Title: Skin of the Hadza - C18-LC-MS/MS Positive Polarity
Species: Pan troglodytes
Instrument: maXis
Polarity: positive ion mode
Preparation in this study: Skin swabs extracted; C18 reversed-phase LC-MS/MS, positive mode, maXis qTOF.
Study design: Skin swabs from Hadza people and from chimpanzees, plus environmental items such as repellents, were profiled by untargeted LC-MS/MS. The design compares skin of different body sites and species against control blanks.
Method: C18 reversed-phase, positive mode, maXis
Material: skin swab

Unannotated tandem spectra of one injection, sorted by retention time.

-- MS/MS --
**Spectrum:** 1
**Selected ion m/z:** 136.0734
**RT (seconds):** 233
97.9924 [36],
105.9800 [18],
124.0184 [54],
124.0472 [40],
136.0762 [100]

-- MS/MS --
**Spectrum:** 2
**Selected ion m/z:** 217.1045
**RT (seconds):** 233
108.0471 [50],
115.9680 [29],
116.0065 [46],
129.9394 [33],
131.0204 [38],
151.9739 [45],
156.1120 [58],
158.0856 [40],
165.1267 [60],
169.0406 [38],
172.0916 [58],
177.9251 [21],
181.0120 [39],
186.9283 [55],
190.9895 [32],
194.9332 [33],
195.0193 [40],
198.9173 [59],
212.9874 [33],
215.1253 [43],
217.1073 [100]

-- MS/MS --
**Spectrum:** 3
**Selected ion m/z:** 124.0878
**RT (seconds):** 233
83.0229 [23],
107.0862 [38],
124.0863 [100]

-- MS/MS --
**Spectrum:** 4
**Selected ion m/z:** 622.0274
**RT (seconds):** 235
133.0948 [26],
167.1124 [28],
176.9000 [13],
206.1717 [19],
229.9133 [14],
247.9935 [20],
261.9835 [26],
269.9335 [19],
276.9028 [29],
295.9859 [24],
306.0858 [13],
331.2079 [20],
338.1074 [24],
340.9429 [22],
392.0041 [29],
395.4837 [26],
403.1354 [15],
407.9840 [20],
412.7688 [13],
415.9660 [14],
441.7161 [23],
452.8840 [23],
476.0023 [13],
477.9933 [24],
486.1890 [25],
494.0899 [24],
511.8983 [23],
517.1522 [20],
521.3428 [14],
539.9996 [21],
540.9994 [16],
570.3398 [22],
573.5778 [25],
581.2024 [24],
583.7407 [27],
622.0310 [100]

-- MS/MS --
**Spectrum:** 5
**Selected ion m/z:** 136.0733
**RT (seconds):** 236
85.0000 [2],
104.0869 [8],
122.0379 [15],
125.0010 [17],
136.0739 [100]

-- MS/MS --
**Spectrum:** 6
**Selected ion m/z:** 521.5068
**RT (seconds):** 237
133.0877 [36],
147.0605 [46],
166.1575 [43],
175.0799 [30],
186.9903 [52],
199.1271 [53],
221.0408 [33],
233.9247 [36],
254.1392 [43],
256.8659 [35],
258.9733 [46],
271.1299 [33],
288.9407 [38],
295.8316 [55],
324.9380 [42],
325.3646 [41],
330.9397 [42],
334.0321 [31],
343.1559 [31],
345.9163 [35],
348.9477 [44],
355.9010 [32],
379.0708 [40],
380.3802 [33],
419.9813 [32],
420.2339 [35],
424.4137 [32],
449.1424 [29],
453.0568 [52],
470.4354 [29],
498.4961 [100],
498.9979 [36],
499.4910 [42],
507.4786 [45],
508.0005 [39],
515.8997 [43]

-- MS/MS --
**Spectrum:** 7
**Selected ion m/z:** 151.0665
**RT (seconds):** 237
89.0579 [100],
98.0119 [47],
110.0273 [38],
116.9740 [71],
128.0445 [44],
132.0050 [45],
132.0278 [27],
134.0712 [48],
140.0551 [45],
142.0575 [29],
151.0631 [61]

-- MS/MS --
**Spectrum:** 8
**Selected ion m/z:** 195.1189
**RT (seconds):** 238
89.0654 [41],
98.9886 [55],
123.0591 [62],
136.0444 [13],
136.0741 [100],
143.9953 [51],
154.0837 [49],
154.1627 [40],
155.9328 [62],
170.9714 [42],
172.9728 [54],
174.0449 [15],
176.9897 [41],
195.1192 [84]

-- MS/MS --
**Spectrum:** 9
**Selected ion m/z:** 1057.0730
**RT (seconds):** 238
136.0719 [57],
137.0782 [33],
172.1015 [30],
207.0945 [36],
439.4369 [30],
441.4397 [34],
460.7360 [30],
515.9739 [38],
532.3259 [33],
549.2426 [23],
552.0931 [40],
576.7525 [25],
591.9393 [29],
649.7601 [28],
653.8766 [20],
653.9529 [19],
725.7830 [38],
767.2094 [19],
797.3753 [25],
848.8594 [28],
867.7896 [31],
869.7938 [29],
880.1147 [19],
886.3721 [23],
910.8788 [20],
914.8915 [25],
919.7629 [23],
929.2963 [30],
930.6240 [23],
935.8777 [19],
944.0007 [100],
944.9820 [21],
945.5857 [19],
945.7202 [19],
996.8657 [29],
1030.7893 [20]

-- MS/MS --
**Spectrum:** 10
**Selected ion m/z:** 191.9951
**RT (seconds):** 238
97.9919 [16],
107.9580 [16],
108.0984 [4],
119.0496 [13],
119.9951 [14],
120.0103 [7],
126.9535 [10],
128.0085 [16],
129.0070 [16],
132.0918 [14],
133.9630 [15],
144.9584 [10],
147.9902 [18],
148.1087 [15],
149.9636 [25],
150.9386 [12],
151.0583 [11],
151.9484 [13],
152.9312 [15],
155.0676 [4],
157.0321 [18],
167.9767 [100],
168.0038 [19],
168.9761 [8],
169.9565 [3],
169.9761 [16],
170.9688 [6],
172.9633 [15],
173.9794 [7],
178.9710 [11],
180.0125 [15]

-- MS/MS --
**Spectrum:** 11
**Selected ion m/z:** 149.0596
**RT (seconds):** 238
105.9593 [75],
115.9570 [100],
122.0225 [30],
131.0451 [42],
131.9776 [62]

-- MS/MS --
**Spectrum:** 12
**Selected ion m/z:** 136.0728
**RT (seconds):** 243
97.0048 [20],
97.0204 [40],
99.9881 [31],
107.0489 [25],
117.0042 [17],
133.0075 [19],
133.9838 [30],
136.0727 [100]
